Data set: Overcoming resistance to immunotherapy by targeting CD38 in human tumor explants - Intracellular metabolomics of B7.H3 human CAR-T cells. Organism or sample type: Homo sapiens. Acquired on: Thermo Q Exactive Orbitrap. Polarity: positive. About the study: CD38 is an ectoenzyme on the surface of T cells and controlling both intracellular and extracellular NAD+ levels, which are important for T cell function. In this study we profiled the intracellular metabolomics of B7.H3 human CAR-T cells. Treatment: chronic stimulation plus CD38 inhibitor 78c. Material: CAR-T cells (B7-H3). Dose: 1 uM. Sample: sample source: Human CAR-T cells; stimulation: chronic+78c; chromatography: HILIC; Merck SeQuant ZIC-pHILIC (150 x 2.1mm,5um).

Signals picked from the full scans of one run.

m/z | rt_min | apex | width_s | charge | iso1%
322.104 | 3.77 | 5.1e5 | 30 | - | -
258.097 | 3.77 | 3.8e5 | 34 | - | -
271.075 | 3.77 | 3.7e5 | 20 | - | -
115.039 | 3.77 | 2.5e5 | 16 | - | -
229.091 | 3.77 | 2.3e5 | 15 | - | -
269.047 | 3.79 | 5.3e5 | 8 | - | -
235.008 | 3.79 | 4.8e5 | 13 | - | -
113.023 | 3.79 | 4.5e5 | 13 | - | -
116.071 | 3.79 | 3.7e5 | 20 | - | -
220.120 | 3.81 | 7.3e5 | 8 | - | -
194.104 | 3.81 | 7.1e5 | 6 | - | -
150.055 | 3.81 | 4.6e5 | 14 | - | -
108.056 | 3.81 | 4.0e5 | 8 | - | -
157.072 | 3.81 | 3.3e5 | 15 | - | -
260.113 | 3.81 | 3.0e5 | 16 | - | -
151.098 | 3.84 | 2.2e6 | 7 | - | -
154.098 | 3.84 | 1.9e6 | 7 | - | -
155.093 | 3.84 | 1.4e6 | 7 | - | -
115.087 | 3.84 | 1.4e6 | 5 | - | -
87.092 | 3.84 | 1.1e6 | 5 | - | -
167.093 | 3.84 | 1.1e6 | 7 | - | -
145.097 | 3.84 | 1.1e6 | 6 | - | -
144.113 | 3.84 | 1.1e6 | 6 | - | -
117.066 | 3.84 | 1.1e6 | 7 | - | -
130.098 | 3.84 | 1.1e6 | 7 | - | -
169.109 | 3.84 | 1.0e6 | 6 | - | -
141.077 | 3.84 | 9.9e5 | 8 | - | -
75.055 | 3.84 | 9.8e5 | 9 | - | -
139.098 | 3.84 | 9.8e5 | 7 | - | -
128.082 | 3.84 | 9.8e5 | 7 | - | -
131.082 | 3.84 | 8.9e5 | 6 | - | -
142.098 | 3.84 | 8.3e5 | 6 | - | -
89.071 | 3.84 | 8.2e5 | 9 | - | -
208.120 | 3.84 | 7.6e5 | 6 | - | -
206.104 | 3.84 | 6.8e5 | 8 | - | -
197.104 | 3.84 | 6.7e5 | 6 | - | -
183.088 | 3.84 | 6.0e5 | 6 | - | -
142.061 | 3.84 | 5.1e5 | 6 | - | -
153.114 | 3.84 | 5.1e5 | 9 | - | -
129.102 | 3.84 | 4.9e5 | 6 | - | -
192.125 | 3.84 | 4.6e5 | 10 | - | -
236.114 | 3.84 | 4.5e5 | 10 | - | -
156.113 | 3.84 | 4.5e5 | 7 | - | -
144.077 | 3.84 | 4.4e5 | 8 | - | -
221.104 | 3.84 | 3.8e5 | 7 | - | -
263.124 | 3.84 | 3.6e5 | 7 | - | -
230.104 | 3.84 | 3.1e5 | 6 | - | -
219.124 | 3.84 | 3.0e5 | 14 | - | -
213.135 | 3.84 | 2.9e5 | 10 | - | -
233.114 | 3.84 | 2.9e5 | 13 | - | -
115.050 | 3.84 | 2.7e5 | 16 | - | -
126.103 | 3.86 | 1.2e6 | 7 | - | -
197.056 | 3.86 | 1.1e6 | 17 | - | -
111.092 | 3.86 | 1.0e6 | 9 | - | -
318.099 | 3.86 | 6.7e5 | 12 | - | -
196.064 | 3.88 | 1.0e6 | 23 | - | -
237.048 | 3.88 | 7.9e5 | 16 | - | -
343.064 | 3.92 | 1.5e6 | 20 | - | -
150.113 | 3.92 | 1.1e6 | 10 | - | -
272.077 | 3.92 | 8.4e5 | 19 | - | -
200.092 | 3.92 | 7.4e5 | 20 | - | -
280.062 | 3.92 | 6.7e5 | 34 | - | -
187.080 | 3.92 | 3.0e5 | 9 | - | -
326.087 | 3.92 | 2.3e5 | 8 | - | -
296.124 | 3.94 | 2.1e6 | 40 | 1 | 16
127.050 | 3.94 | 1.9e6 | 15 | - | -
155.045 | 3.94 | 1.7e6 | 31 | - | -
310.113 | 3.94 | 1.6e6 | 20 | 1 | 13
272.124 | 3.94 | 6.0e5 | 23 | - | -
175.083 | 3.96 | 9.0e5 | 7 | - | -
180.024 | 3.96 | 5.3e5 | 7 | - | -
180.154 | 3.96 | 5.0e5 | 12 | - | -
344.067 | 3.98 | 2.3e5 | 14 | - | -
343.114 | 4.00 | 2.1e6 | 21 | - | -
174.076 | 4.00 | 1.5e6 | 20 | - | -
180.100 | 4.00 | 1.2e6 | 7 | - | -
243.061 | 4.00 | 9.7e5 | 27 | - | -
197.064 | 4.00 | 7.9e5 | 16 | - | -
394.146 | 4.00 | 5.6e5 | 14 | - | -
271.093 | 4.00 | 4.7e5 | 21 | - | -
132.066 | 4.00 | 4.2e5 | 44 | - | -
375.143 | 4.00 | 4.0e5 | 15 | - | -
196.061 | 4.02 | 2.3e6 | 19 | - | -
180.075 | 4.02 | 1.6e6 | 16 | - | -
126.103 | 4.02 | 9.8e5 | 5 | - | -
87.092 | 4.02 | 7.4e5 | 7 | - | -
72.044 | 4.02 | 7.3e5 | 9 | - | -
154.050 | 4.02 | 6.1e5 | 23 | - | -
125.090 | 4.02 | 4.8e5 | 6 | - | -
365.096 | 4.02 | 3.6e5 | 26 | - | -
171.041 | 4.02 | 3.2e5 | 20 | - | -
181.061 | 4.02 | 2.4e5 | 12 | - | -
335.106 | 4.04 | 8.6e5 | 35 | - | -
180.113 | 4.04 | 8.0e5 | 13 | - | -
114.055 | 4.04 | 6.1e5 | 29 | - | -
232.101 | 4.04 | 5.6e5 | 26 | - | -
151.087 | 4.04 | 5.5e5 | 30 | - | -
338.108 | 4.04 | 2.7e5 | 23 | - | -
274.090 | 4.04 | 2.4e5 | 20 | - | -
180.071 | 4.06 | 8.1e5 | 25 | - | -
